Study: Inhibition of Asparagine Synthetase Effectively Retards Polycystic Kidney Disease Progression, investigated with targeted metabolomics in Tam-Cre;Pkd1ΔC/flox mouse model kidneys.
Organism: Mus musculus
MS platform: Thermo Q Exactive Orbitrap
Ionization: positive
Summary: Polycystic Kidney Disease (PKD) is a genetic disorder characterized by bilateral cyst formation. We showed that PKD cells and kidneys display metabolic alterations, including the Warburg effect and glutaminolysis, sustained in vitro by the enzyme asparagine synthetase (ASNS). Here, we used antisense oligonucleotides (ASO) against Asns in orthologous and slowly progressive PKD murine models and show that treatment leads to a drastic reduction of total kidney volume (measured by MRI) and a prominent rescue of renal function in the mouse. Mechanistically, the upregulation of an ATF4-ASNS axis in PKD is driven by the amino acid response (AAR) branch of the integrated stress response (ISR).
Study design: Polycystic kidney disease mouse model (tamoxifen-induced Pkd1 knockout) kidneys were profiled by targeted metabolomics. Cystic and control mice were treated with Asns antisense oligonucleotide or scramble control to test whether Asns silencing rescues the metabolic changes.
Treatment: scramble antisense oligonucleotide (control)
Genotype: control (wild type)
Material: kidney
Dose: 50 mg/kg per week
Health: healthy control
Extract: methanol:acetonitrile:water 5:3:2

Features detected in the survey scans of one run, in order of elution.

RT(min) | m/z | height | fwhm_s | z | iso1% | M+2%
1.84 | 449.624 | 2.7e5 | 1 | - | - | -
1.84 | 487.975 | 2.7e5 | 1 | - | - | -
1.84 | 274.201 | 2.5e5 | 1 | - | - | -
1.84 | 541.001 | 2.5e5 | 1 | 3 | 119 | -
1.84 | 473.299 | 2.4e5 | 1 | - | - | -
1.84 | 539.329 | 2.4e5 | 1 | - | - | -
1.84 | 171.099 | 2.3e5 | 2 | - | - | -
1.84 | 557.753 | 2.2e5 | 1 | - | - | -
1.84 | 517.326 | 2.2e5 | 1 | - | - | -
1.84 | 504.302 | 2.2e5 | 1 | - | - | -
1.84 | 261.036 | 2.2e5 | 2 | - | - | -
1.84 | 514.729 | 2.0e5 | 1 | - | - | -
1.84 | 554.004 | 2.0e5 | 1 | 3 | 106 | -
1.84 | 491.634 | 2.0e5 | 1 | - | - | -
1.84 | 512.730 | 1.9e5 | 1 | - | - | -
1.84 | 648.394 | 1.8e5 | 2 | - | - | -
1.84 | 297.144 | 1.8e5 | 2 | - | - | -
1.84 | 167.107 | 1.8e5 | 2 | - | - | -
1.84 | 296.170 | 1.7e5 | 1 | - | - | -
1.84 | 560.734 | 1.7e5 | 1 | - | - | -
1.84 | 678.919 | 1.6e5 | 1 | - | - | -
1.84 | 465.951 | 1.6e5 | 1 | 3 | 73 | -
1.84 | 558.735 | 1.6e5 | 1 | - | - | -
1.84 | 169.122 | 1.5e5 | 8 | - | - | -
1.84 | 312.004 | 1.5e5 | 1 | - | - | -
1.84 | 169.086 | 1.4e5 | 6 | - | - | -
1.84 | 516.727 | 1.3e5 | 1 | - | - | -
1.84 | 259.152 | 1.1e5 | 2 | - | - | -
1.84 | 185.081 | 1.1e5 | 3 | - | - | -
1.84 | 539.997 | 1.1e5 | 1 | - | - | -
1.84 | 269.138 | 1.0e5 | 13 | - | - | -
1.84 | 216.906 | 9.2e4 | 1 | - | - | -
1.84 | 209.117 | 8.8e4 | 2 | - | - | -
1.84 | 241.143 | 6.9e4 | 13 | - | - | -
1.84 | 374.254 | 1.7e6 | 1 | 1 | 20 | -
1.84 | 535.325 | 3.8e5 | 1 | 3 | 67 | -
1.84 | 537.677 | 3.6e5 | 1 | 3 | 77 | -
1.84 | 273.076 | 3.4e5 | 1 | - | - | -
1.84 | 532.001 | 3.3e5 | 1 | 3 | 59 | -
1.84 | 596.713 | 3.2e5 | 1 | - | - | -
1.84 | 526.325 | 3.1e5 | 1 | 3 | 71 | -
1.84 | 552.352 | 3.1e5 | 1 | 3 | 88 | -
1.84 | 581.703 | 3.0e5 | 1 | 3 | 96 | -
1.84 | 524.653 | 2.9e5 | 1 | - | - | -
1.84 | 550.001 | 2.9e5 | 1 | 3 | 83 | -
1.84 | 555.676 | 2.9e5 | 1 | 3 | 65 | -
1.84 | 567.028 | 2.8e5 | 1 | 3 | 96 | -
1.84 | 564.676 | 2.7e5 | 1 | 3 | 65 | -
1.84 | 568.679 | 2.6e5 | 1 | - | - | -
1.84 | 546.676 | 2.4e5 | 1 | 3 | 88 | -
1.84 | 448.211 | 2.4e5 | 1 | - | - | -
1.84 | 561.352 | 2.4e5 | 1 | - | - | -
1.84 | 208.133 | 2.3e5 | 1 | - | - | -
1.84 | 583.355 | 2.3e5 | 1 | 3 | 82 | -
1.84 | 227.128 | 2.1e5 | 2 | - | - | -
1.84 | 290.160 | 2.1e5 | 2 | - | - | -
1.84 | 180.990 | 2.0e5 | 2 | - | - | -
1.84 | 585.361 | 1.9e5 | 1 | - | - | -
1.84 | 579.352 | 1.9e5 | 1 | - | - | -
1.84 | 328.233 | 1.8e5 | 1 | - | - | -
1.84 | 598.030 | 1.8e5 | 1 | 3 | 127 | -
1.84 | 611.388 | 1.8e5 | 1 | - | - | -
1.84 | 215.097 | 1.6e5 | 1 | - | - | -
1.84 | 286.201 | 1.5e5 | 1 | - | - | -
1.84 | 570.686 | 1.5e5 | 1 | - | - | -
1.84 | 222.112 | 1.5e5 | 2 | - | - | -
1.84 | 594.361 | 1.5e5 | 1 | - | - | -
1.84 | 123.117 | 1.4e5 | 2 | - | - | -
1.84 | 174.185 | 1.4e5 | 1 | - | - | -
1.84 | 139.963 | 1.0e5 | 3 | - | - | -
1.84 | 365.193 | 1.0e5 | 2 | - | - | -
1.84 | 194.081 | 7.8e5 | 1 | - | - | -
1.84 | 296.129 | 4.8e5 | 1 | 2 | 36 | -
1.84 | 245.138 | 3.9e5 | 1 | - | - | -
1.84 | 285.131 | 2.8e5 | 1 | - | - | -
1.84 | 330.227 | 2.8e5 | 2 | - | - | -
1.84 | 362.254 | 2.7e5 | 2 | - | - | -
1.84 | 172.097 | 2.7e5 | 1 | - | - | -
1.84 | 878.751 | 1.6e5 | 4 | - | - | -
1.84 | 626.064 | 1.5e5 | 1 | 3 | 105 | -
1.84 | 629.387 | 1.5e5 | 1 | - | - | -
1.84 | 216.105 | 1.3e5 | 2 | - | - | -
1.84 | 398.254 | 1.1e5 | 1 | - | - | -
1.84 | 295.115 | 1.1e5 | 2 | - | - | -
1.84 | 112.517 | 6.9e4 | 8 | - | - | -
1.85 | 290.178 | 2.9e5 | 1 | - | - | -
1.85 | 270.042 | 2.4e5 | 1 | - | - | -
1.85 | 216.123 | 1.8e5 | 1 | - | - | -
1.85 | 372.259 | 1.6e5 | 1 | - | - | -
1.85 | 345.227 | 1.2e5 | 2 | - | - | -
1.85 | 90.007 | 1.2e5 | 4 | - | - | -
1.85 | 878.852 | 1.1e5 | 1 | - | - | -
1.85 | 187.096 | 8.2e4 | 10 | - | - | -
1.85 | 99.014 | 4.9e5 | 1 | - | - | -
1.85 | 233.092 | 2.9e5 | 1 | - | - | -
1.85 | 257.168 | 1.7e5 | 2 | - | - | -
1.86 | 165.076 | 1.6e6 | 1 | - | - | -
1.86 | 331.205 | 1.0e6 | 1 | 1 | 15 | -
1.86 | 135.081 | 5.9e5 | 2 | - | - | -
1.86 | 619.272 | 4.5e5 | 1 | - | - | -
